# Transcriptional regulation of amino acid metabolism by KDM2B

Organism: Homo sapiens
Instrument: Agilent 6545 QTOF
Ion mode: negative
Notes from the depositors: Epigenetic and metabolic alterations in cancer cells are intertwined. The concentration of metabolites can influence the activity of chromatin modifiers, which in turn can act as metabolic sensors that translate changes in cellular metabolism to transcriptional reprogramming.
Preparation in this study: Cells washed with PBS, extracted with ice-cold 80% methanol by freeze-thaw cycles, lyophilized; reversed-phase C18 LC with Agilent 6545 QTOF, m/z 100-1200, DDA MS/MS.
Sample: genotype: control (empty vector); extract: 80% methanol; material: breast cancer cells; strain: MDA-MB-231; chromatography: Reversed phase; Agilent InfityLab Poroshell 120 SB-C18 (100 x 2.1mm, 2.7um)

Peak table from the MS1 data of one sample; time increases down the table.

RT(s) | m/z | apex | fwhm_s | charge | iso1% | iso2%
89 | 234.030 | 7.9e4 | 3 | - | - | -
89 | 253.987 | 7.5e4 | 4 | - | - | -
89 | 595.057 | 7.3e4 | 6 | - | - | -
89 | 412.999 | 6.8e4 | 4 | - | - | -
89 | 504.943 | 6.6e4 | 14 | - | - | -
89 | 743.973 | 5.9e4 | 8 | - | - | -
89 | 503.959 | 5.6e4 | 18 | - | - | -
89 | 496.905 | 5.4e4 | 4 | - | - | -
89 | 187.005 | 5.0e4 | 4 | - | - | -
89 | 611.053 | 4.8e4 | 3 | - | - | -
89 | 531.987 | 4.6e4 | 6 | - | - | -
89 | 601.903 | 4.0e4 | 5 | - | - | -
90 | 190.017 | 3.7e5 | 7 | - | - | -
90 | 585.929 | 3.5e5 | 13 | - | - | -
90 | 686.017 | 2.9e5 | 8 | 1 | 20 | -
90 | 206.001 | 2.9e5 | 4 | - | - | -
90 | 607.911 | 1.9e5 | 8 | 1 | 16 | 39
90 | 261.963 | 1.9e5 | 4 | - | - | -
90 | 192.033 | 1.8e5 | 4 | - | - | -
90 | 266.005 | 1.8e5 | 4 | - | - | -
90 | 214.033 | 1.8e5 | 3 | - | - | -
90 | 578.013 | 1.5e5 | 10 | - | - | -
90 | 244.022 | 1.3e5 | 4 | - | - | -
90 | 247.976 | 1.3e5 | 4 | - | - | -
90 | 263.960 | 1.1e5 | 4 | - | - | -
90 | 595.958 | 8.4e4 | 12 | - | - | -
90 | 195.810 | 7.4e4 | 6 | - | - | -
90 | 696.045 | 7.0e4 | 4 | - | - | -
90 | 665.872 | 5.8e4 | 6 | - | - | -
90 | 138.018 | 5.5e4 | 24 | - | - | -
90 | 319.922 | 5.3e4 | 4 | - | - | -
90 | 286.070 | 5.2e4 | 4 | - | - | -
90 | 162.022 | 4.9e4 | 6 | - | - | -
90 | 281.054 | 4.0e4 | 6 | - | - | -
90 | 498.903 | 3.7e4 | 3 | - | - | -
90 | 150.886 | 3.5e5 | 6 | - | - | -
90 | 152.882 | 3.1e5 | 7 | - | - | -
90 | 98.023 | 2.1e5 | 7 | - | - | -
90 | 244.923 | 1.3e5 | 11 | - | - | -
90 | 104.034 | 1.1e5 | 6 | - | - | -
90 | 318.877 | 9.5e4 | 7 | - | - | -
90 | 267.066 | 9.3e4 | 3 | - | - | -
90 | 278.830 | 8.6e4 | 5 | - | - | -
90 | 197.807 | 8.4e4 | 8 | - | - | -
90 | 182.022 | 6.4e4 | 4 | - | - | -
90 | 271.992 | 5.1e4 | 4 | - | - | -
90 | 230.047 | 5.1e4 | 6 | - | - | -
91 | 256.876 | 3.4e5 | 6 | - | - | -
91 | 268.801 | 2.4e5 | 5 | - | - | -
91 | 528.138 | 2.3e5 | 4 | - | - | -
91 | 214.883 | 2.1e5 | 4 | - | - | -
91 | 210.842 | 1.7e5 | 5 | - | - | -
91 | 272.843 | 1.5e5 | 4 | - | - | -
91 | 208.844 | 1.5e5 | 5 | - | - | -
91 | 266.804 | 1.4e5 | 6 | - | - | -
91 | 238.931 | 1.3e5 | 8 | - | - | -
91 | 460.954 | 1.2e5 | 10 | - | - | -
91 | 228.902 | 1.1e5 | 6 | - | - | -
91 | 140.912 | 1.0e5 | 6 | - | - | -
91 | 218.873 | 1.0e5 | 5 | - | - | -
91 | 274.887 | 9.6e4 | 4 | - | - | -
91 | 266.905 | 9.4e4 | 9 | - | - | -
91 | 301.018 | 9.1e4 | 4 | - | - | -
91 | 236.891 | 8.9e4 | 9 | - | - | -
91 | 330.802 | 8.8e4 | 5 | - | - | -
91 | 220.871 | 8.6e4 | 6 | - | - | -
91 | 314.835 | 8.2e4 | 6 | - | - | -
91 | 644.989 | 7.4e4 | 7 | - | - | -
91 | 288.859 | 6.9e4 | 5 | - | - | -
91 | 316.832 | 6.6e4 | 6 | - | - | -
91 | 326.760 | 6.6e4 | 4 | - | - | -
91 | 276.832 | 6.6e4 | 5 | - | - | -
91 | 589.005 | 6.6e4 | 4 | - | - | -
91 | 164.835 | 6.5e4 | 5 | - | - | -
91 | 550.121 | 5.8e4 | 4 | - | - | -
91 | 745.974 | 5.1e4 | 6 | - | - | -
91 | 280.827 | 4.7e4 | 4 | - | - | -
91 | 395.146 | 4.7e4 | 4 | - | - | -
91 | 284.775 | 4.5e4 | 5 | - | - | -
91 | 356.847 | 4.1e4 | 6 | - | - | -
91 | 290.089 | 4.1e4 | 4 | - | - | -
91 | 254.926 | 4.0e4 | 6 | - | - | -
91 | 242.078 | 3.9e4 | 6 | - | - | -
92 | 215.032 | 3.5e5 | 6 | - | - | -
92 | 234.894 | 2.9e5 | 8 | - | - | -
92 | 173.056 | 1.8e5 | 3 | - | - | -
92 | 162.838 | 1.8e5 | 6 | - | - | -
92 | 160.841 | 1.7e5 | 6 | - | - | -
92 | 249.971 | 1.6e5 | 4 | - | - | -
92 | 306.919 | 8.6e4 | 6 | - | - | -
92 | 178.939 | 8.4e4 | 17 | - | - | -
92 | 342.869 | 8.2e4 | 3 | - | - | -
92 | 218.035 | 8.1e4 | 11 | - | - | -
92 | 298.888 | 7.9e4 | 5 | - | - | -
92 | 314.049 | 6.4e4 | 4 | - | - | -
92 | 178.017 | 6.3e4 | 4 | - | - | -
92 | 467.091 | 6.3e4 | 3 | - | - | -
92 | 232.944 | 6.2e4 | 9 | - | - | -
92 | 110.898 | 6.2e4 | 7 | - | - | -
92 | 359.168 | 5.5e4 | 4 | - | - | -
92 | 316.948 | 5.1e4 | 4 | - | - | -
93 | 226.951 | 3.0e5 | 3 | - | - | -
93 | 282.914 | 2.5e5 | 4 | - | - | -
93 | 117.018 | 2.1e5 | 8 | - | - | -
93 | 286.956 | 2.0e5 | 4 | - | - | -
93 | 284.910 | 1.5e5 | 4 | - | - | -
93 | 194.058 | 1.4e5 | 4 | - | - | -
93 | 240.928 | 9.6e4 | 7 | - | - | -
93 | 136.916 | 8.0e4 | 9 | - | - | -
93 | 199.037 | 6.6e4 | 4 | - | - | -
93 | 292.942 | 6.5e4 | 4 | - | - | -
93 | 119.946 | 6.0e4 | 8 | - | - | -
93 | 340.872 | 5.8e4 | 4 | - | - | -
93 | 215.991 | 4.7e4 | 4 | - | - | -
93 | 199.804 | 4.5e4 | 8 | - | - | -
93 | 131.034 | 4.5e4 | 9 | - | - | -
93 | 774.081 | 4.2e4 | 2 | - | - | -
93 | 302.971 | 3.9e4 | 6 | - | - | -
93 | 384.934 | 3.9e4 | 6 | - | - | -
93 | 402.873 | 3.7e4 | 5 | - | - | -
93 | 313.018 | 2.4e5 | 4 | - | - | -
93 | 497.103 | 2.3e5 | 5 | 1 | 22 | -
93 | 320.092 | 1.9e5 | 4 | - | - | -
93 | 217.119 | 1.8e5 | 3 | - | - | -
93 | 213.001 | 1.7e5 | 4 | - | - | -
93 | 344.940 | 1.4e5 | 4 | - | - | -
93 | 335.000 | 1.4e5 | 4 | - | - | -
93 | 366.921 | 8.7e4 | 4 | - | - | -
93 | 356.982 | 7.7e4 | 4 | - | - | -
93 | 586.060 | 7.2e4 | 5 | - | - | -
93 | 519.084 | 7.0e4 | 5 | - | - | -
93 | 329.985 | 4.9e4 | 2 | - | - | -
93 | 570.998 | 4.8e4 | 5 | - | - | -
93 | 796.063 | 4.7e4 | 5 | - | - | -
93 | 260.039 | 4.3e4 | 4 | - | - | -
93 | 673.992 | 4.2e4 | 4 | - | - | -
94 | 536.042 | 2.9e5 | 4 | 1 | 11 | -
94 | 299.037 | 1.7e5 | 5 | - | - | -
94 | 875.034 | 1.7e5 | 4 | 1 | 29 | -
94 | 210.043 | 1.1e5 | 4 | - | - | -
94 | 897.016 | 1.1e5 | 4 | - | - | -
94 | 594.002 | 7.6e4 | 3 | - | - | -
94 | 612.038 | 6.3e4 | 4 | - | - | -
94 | 997.104 | 6.0e4 | 4 | - | - | -
94 | 579.888 | 5.8e4 | 3 | - | - | -
94 | 577.890 | 5.8e4 | 4 | - | - | -
94 | 811.063 | 5.2e4 | 4 | - | - | -
94 | 480.078 | 5.2e4 | 3 | - | - | -
94 | 477.947 | 4.5e4 | 4 | - | - | -
94 | 534.003 | 4.2e4 | 4 | - | - | -
95 | 472.002 | 3.6e5 | 4 | 1 | 14 | 34
95 | 382.033 | 2.8e5 | 4 | - | - | -
95 | 773.057 | 2.0e5 | 3 | - | - | -
95 | 853.052 | 1.7e5 | 4 | 1 | 22 | -
95 | 519.932 | 1.6e5 | 4 | - | - | -
95 | 419.988 | 1.2e5 | 3 | - | - | -
95 | 750.059 | 1.2e5 | 6 | - | - | -
95 | 430.018 | 1.0e5 | 4 | - | - | -
95 | 795.070 | 8.1e4 | 4 | - | - | -
95 | 529.960 | 7.7e4 | 3 | - | - | -
95 | 775.056 | 6.8e4 | 3 | - | - | -
95 | 789.083 | 6.4e4 | 4 | - | - | -
95 | 392.061 | 6.3e4 | 3 | - | - | -
95 | 525.971 | 6.1e4 | 4 | - | - | -
95 | 975.120 | 5.6e4 | 4 | - | - | -
95 | 531.959 | 4.1e4 | 4 | - | - | -
95 | 668.016 | 3.7e4 | 4 | - | - | -
95 | 563.991 | 3.6e4 | 3 | - | - | -
95 | 683.150 | 2.6e5 | 4 | 1 | 39 | -
95 | 705.134 | 1.3e5 | 3 | - | - | -
95 | 460.048 | 1.3e5 | 2 | - | - | -
95 | 394.045 | 1.2e5 | 4 | - | - | -
95 | 434.065 | 1.0e5 | 4 | - | - | -
95 | 772.041 | 8.8e4 | 4 | - | - | -
95 | 610.057 | 8.2e4 | 5 | - | - | -
95 | 646.036 | 7.3e4 | 4 | - | - | -
95 | 301.065 | 5.9e4 | 3 | - | - | -
95 | 953.138 | 5.8e4 | 4 | - | - | -
95 | 831.021 | 5.8e4 | 4 | - | - | -
95 | 783.090 | 4.9e4 | 3 | - | - | -
95 | 957.122 | 4.6e4 | 4 | - | - | -
96 | 248.960 | 3.1e5 | 4 | - | - | -
96 | 142.995 | 2.6e5 | 8 | - | - | -
96 | 248.040 | 1.8e5 | 3 | - | - | -
96 | 180.972 | 1.5e5 | 8 | - | - | -
96 | 170.943 | 1.3e5 | 10 | - | - | -
96 | 173.006 | 1.2e5 | 4 | - | - | -
96 | 539.991 | 9.7e4 | 5 | - | - | -
96 | 228.064 | 8.9e4 | 17 | - | - | -
96 | 245.030 | 8.1e4 | 3 | - | - | -
96 | 142.050 | 5.2e4 | 6 | - | - | -
96 | 358.033 | 4.5e4 | 4 | - | - | -
96 | 247.027 | 4.2e4 | 3 | - | - | -
96 | 170.023 | 4.1e4 | 3 | - | - | -
96 | 100.007 | 4.1e4 | 9 | - | - | -
97 | 709.115 | 1.7e5 | 3 | - | - | -
97 | 384.031 | 1.7e5 | 4 | - | - | -
97 | 166.050 | 1.2e5 | 3 | - | - | -
97 | 275.089 | 8.9e4 | 4 | - | - | -
97 | 137.034 | 5.0e4 | 3 | - | - | -
